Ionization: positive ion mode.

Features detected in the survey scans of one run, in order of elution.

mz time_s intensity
432.113 449 3.0e1
473.142 449 2.8e1
102.094 450 2.0e1
158.002 451 1.1e1
307.095 451 5.7e1
507.373 451 1.4e1
385.170 452 5.2e1
362.295 452 3.3e1
278.218 452 2.5e1
266.066 453 5.4e1
599.173 453 2.5e1
111.519 453 1.2e1
159.117 454 2.4e1
147.119 454 5.9e1
285.071 454 2.4e1
511.207 454 1.7e1
386.174 454 1.2e1
148.119 454 1.2e1
613.313 455 5.5e1
323.090 455 5.1e1
615.320 455 2.5e1
102.091 455 1.6e1
211.138 455 3.0e1
385.178 456 5.4e1
183.138 456 1.4e1
613.302 456 5.8e1
266.069 456 5.2e1
497.228 456 3.5e1
389.172 456 2.1e1
718.404 456 1.9e1
123.122 456 1.6e1
119.089 457 4.3e1
107.085 457 1.7e1
162.138 458 5.3e1
135.119 458 4.7e1
273.084 458 3.0e1
581.154 458 1.2e1
105.072 458 2.2e1
604.325 458 1.8e1
277.098 459 1.3e1
362.300 459 4.1e1
552.333 459 1.4e1
982.478 459 1.1e1
480.228 460 4.2e1
196.148 460 3.3e1
348.281 460 2.9e1
713.412 460 1.4e1
1097.568 460 1.2e1
213.150 460 4.2e1
159.121 460 3.9e1
569.374 460 3.3e1
177.135 460 3.1e1
596.317 460 2.7e1
259.202 460 1.8e1
151.115 460 1.7e1
158.963 461 6.0e1
133.104 461 4.8e1
167.146 461 2.1e1
137.101 461 1.2e1
186.965 461 2.9e1
239.075 461 2.3e1
201.012 462 2.0e1
496.213 462 2.3e1
323.084 462 1.3e1
119.090 463 4.5e1
109.103 463 2.0e1
102.094 463 1.7e1
215.170 463 1.4e1
280.098 464 2.0e1
121.102 464 4.1e1
110.023 464 1.5e1
237.152 465 3.9e1
123.083 465 1.4e1
467.279 465 3.0e1
538.163 465 1.6e1
601.315 465 1.4e1
137.134 466 5.2e1
119.087 466 5.0e1
268.082 466 4.1e1
752.335 466 3.8e1
750.312 466 3.5e1
215.167 466 1.8e1
105.071 466 2.5e1
185.990 467 1.4e1
128.956 469 4.1e1
100.510 469 2.0e1
155.003 470 3.5e1
301.256 471 3.9e1
639.253 471 2.7e1
241.889 471 1.7e1
636.238 472 1.8e1
143.964 472 1.5e1
158.004 474 2.0e1
110.018 475 2.3e1
114.971 475 1.4e1
182.985 475 2.9e1
568.325 476 2.7e1
602.341 476 1.3e1
551.316 476 1.3e1
557.167 479 1.6e1
201.014 479 2.1e1
111.986 479 2.0e1
115.964 480 1.7e1
283.249 480 2.4e1
112.961 480 1.6e1
551.327 481 1.8e1
531.296 481 3.4e1
102.095 481 2.3e1
513.289 483 1.7e1
159.970 483 1.5e1
301.255 483 6.0e1
607.307 483 2.7e1
511.269 483 1.1e1
299.241 484 2.4e1
115.969 484 1.7e1
583.316 485 1.3e1
154.999 485 3.6e1
557.173 486 1.9e1
159.965 486 1.2e1
110.019 487 2.6e1
100.509 487 2.5e1
139.985 487 1.6e1
128.954 487 5.0e1
182.985 487 3.0e1
114.974 488 1.5e1
241.891 488 2.2e1
184.985 488 1.6e1
201.011 490 2.7e1
111.984 490 2.4e1
485.297 490 1.4e1
115.969 491 2.4e1
102.092 492 2.0e1
155.001 495 3.5e1
186.964 495 4.1e1
143.963 495 1.8e1
169.984 495 1.2e1
110.020 496 3.4e1
113.016 496 1.5e1
228.198 496 3.7e1
182.985 496 2.7e1
139.991 497 1.8e1
467.290 497 1.7e1
111.525 498 1.4e1
142.965 499 1.3e1
182.981 499 2.6e1
111.981 499 2.3e1
158.003 499 1.8e1
185.988 500 2.1e1
145.933 500 1.6e1
228.203 500 3.6e1
184.984 501 1.4e1
143.956 503 1.3e1
117.957 504 1.3e1
258.893 504 1.2e1
111.519 505 1.2e1
130.969 507 5.1e1
111.522 508 1.5e1
186.960 510 3.8e1
139.994 510 1.8e1
112.964 512 1.6e1
112.957 512 1.1e1
155.003 513 4.4e1
112.519 516 1.3e1
158.004 518 1.8e1
111.524 519 1.6e1
143.963 521 1.5e1
201.010 522 3.0e1
155.001 523 3.7e1
169.983 523 1.5e1
111.985 523 2.3e1
112.963 524 1.5e1
114.972 524 1.3e1
128.955 525 5.6e1
275.205 526 1.5e1
182.990 526 2.6e1
536.337 526 1.9e1
184.989 527 2.1e1
140.996 527 1.3e1
201.012 528 3.1e1
186.961 529 3.8e1
102.093 530 2.1e1
241.891 530 2.1e1
113.015 530 1.3e1
111.986 532 1.8e1
100.510 532 3.1e1
536.346 533 1.5e1
114.970 534 1.2e1
143.961 534 2.4e1
139.992 535 2.0e1
128.957 535 4.3e1
115.967 535 2.5e1
185.991 536 1.4e1
184.990 537 1.7e1
128.953 538 4.2e1
267.130 538 4.2e1
369.171 538 2.3e1
489.114 538 1.7e1
182.988 539 2.6e1
155.005 541 3.5e1
169.980 541 1.5e1
410.175 541 2.2e1
241.890 541 2.0e1
369.182 542 1.6e1
147.069 542 1.1e1
139.992 543 2.5e1
112.956 543 1.1e1
121.070 543 4.5e1
102.093 543 2.3e1
186.960 545 3.7e1
128.956 546 4.4e1
389.195 546 3.4e1
201.012 546 3.1e1
145.930 546 1.1e1
139.988 547 1.9e1
184.990 547 1.5e1
425.140 547 1.7e1
487.112 551 2.4e1
145.936 551 1.3e1
140.997 551 1.1e1
790.387 551 3.4e1
182.990 551 3.0e1
201.011 551 2.8e1
128.952 552 3.9e1
143.963 552 2.1e1
111.984 553 2.0e1
475.251 553 2.6e1
241.886 554 2.0e1
369.177 554 2.4e1
791.390 554 1.6e1
488.268 555 2.8e1
321.055 555 1.4e1
113.013 555 1.1e1
790.400 556 3.3e1
267.128 556 6.0e1
281.107 556 2.4e1
102.092 556 2.4e1
115.966 557 2.5e1
112.959 557 1.4e1
449.266 557 1.2e1
186.963 558 3.9e1
130.012 558 1.1e1
186.959 561 4.1e1
145.932 561 1.2e1
115.966 562 2.2e1
169.976 562 1.2e1
182.984 563 3.1e1
184.984 564 1.7e1
467.278 565 1.2e1
128.955 566 4.5e1
275.210 567 1.6e1
158.004 568 1.4e1
143.964 569 2.3e1
169.977 569 1.3e1
159.969 570 1.7e1
113.019 570 1.3e1
182.987 571 2.9e1
201.010 571 2.4e1
111.985 572 1.8e1
102.094 572 1.8e1
111.523 572 2.5e1
100.013 572 1.1e1
275.210 575 1.7e1
171.995 576 1.2e1
140.998 576 1.1e1
114.970 577 1.4e1
186.963 578 4.0e1
111.984 578 2.3e1
112.961 578 1.7e1
130.009 578 1.2e1
201.013 579 3.0e1
158.005 579 2.0e1
139.993 580 2.4e1
182.987 581 2.7e1
241.888 581 2.4e1
275.203 582 2.0e1
113.015 582 1.4e1
155.002 583 3.4e1
159.974 585 1.4e1
183.080 587 1.9e1
110.020 588 4.2e1
241.893 588 2.2e1
113.019 588 1.2e1
154.997 589 4.1e1
113.015 589 1.3e1
140.991 590 1.3e1
139.991 590 2.9e1
100.509 591 3.0e1
112.958 591 1.3e1
102.095 591 1.6e1
201.011 592 2.2e1
128.954 592 4.4e1
154.967 593 1.1e1
184.992 594 1.7e1
169.980 594 1.6e1
182.986 594 3.3e1
415.210 594 3.2e1
184.988 594 1.7e1
241.892 595 2.8e1
143.966 595 2.2e1
275.210 595 1.9e1
111.521 596 2.0e1
139.990 597 2.8e1
460.275 597 1.9e1
112.518 597 1.4e1
241.886 598 2.4e1
184.991 600 2.4e1
140.995 600 1.3e1
186.959 600 2.6e1
143.961 601 2.1e1
114.972 601 1.2e1
186.965 602 4.1e1
113.017 602 1.3e1
115.968 602 2.5e1
145.957 602 1.5e1
143.957 603 1.8e1
112.963 603 1.3e1
155.001 603 3.8e1
182.984 603 3.7e1
158.002 603 1.6e1
169.979 605 1.4e1
141.004 605 1.4e1
184.987 606 2.0e1
241.887 608 2.2e1
446.263 608 2.5e1
201.015 608 2.2e1
261.227 609 5.3e1
700.364 609 3.7e1
446.254 609 2.7e1
569.244 609 2.2e1
159.967 609 1.6e1
243.894 609 1.2e1
461.288 609 1.7e1
677.384 610 3.8e1
415.218 610 3.8e1
100.507 610 3.2e1
515.320 610 2.9e1
366.152 610 5.4e1
365.665 610 1.3e1
355.280 610 1.3e1
130.973 611 3.2e1
369.149 611 1.2e1
186.958 612 2.7e1
705.838 612 2.0e1
700.369 613 3.2e1
366.652 613 1.8e1
678.390 613 1.5e1
733.312 614 1.9e1
615.306 614 1.2e1
460.272 614 4.1e1
130.968 615 2.9e1
100.012 615 1.3e1
112.517 615 1.4e1
416.219 615 1.3e1
779.304 616 1.5e1
318.306 616 1.2e1
477.285 616 5.8e1
143.960 616 2.3e1
186.961 617 3.2e1
112.961 617 1.3e1
335.260 618 6.0e1
677.383 618 3.7e1
110.019 618 3.2e1
615.306 618 1.2e1
184.987 618 1.8e1
111.985 618 1.7e1
102.092 618 1.4e1
715.347 620 1.4e1
346.292 620 1.2e1
355.280 620 1.2e1
100.510 621 3.2e1
286.624 621 1.3e1
182.980 621 2.7e1
366.649 621 2.1e1
115.968 622 2.0e1
139.991 623 3.4e1
186.966 624 3.3e1
140.997 624 1.4e1
102.096 624 1.1e1
366.149 624 4.6e1
521.273 625 3.6e1
241.890 625 2.8e1
569.248 625 2.1e1
113.019 625 1.6e1
158.005 625 1.4e1
184.990 625 1.2e1
368.150 625 4.7e1
128.951 625 3.4e1
1032.549 625 2.4e1
201.012 625 1.6e1
285.128 625 1.4e1
702.331 625 1.1e1
700.359 626 5.2e1
571.254 626 1.9e1
660.366 626 4.5e1
293.215 626 1.7e1
355.272 627 2.3e1
515.320 628 3.3e1
169.980 628 1.4e1
708.433 628 1.9e1
700.366 629 6.0e1
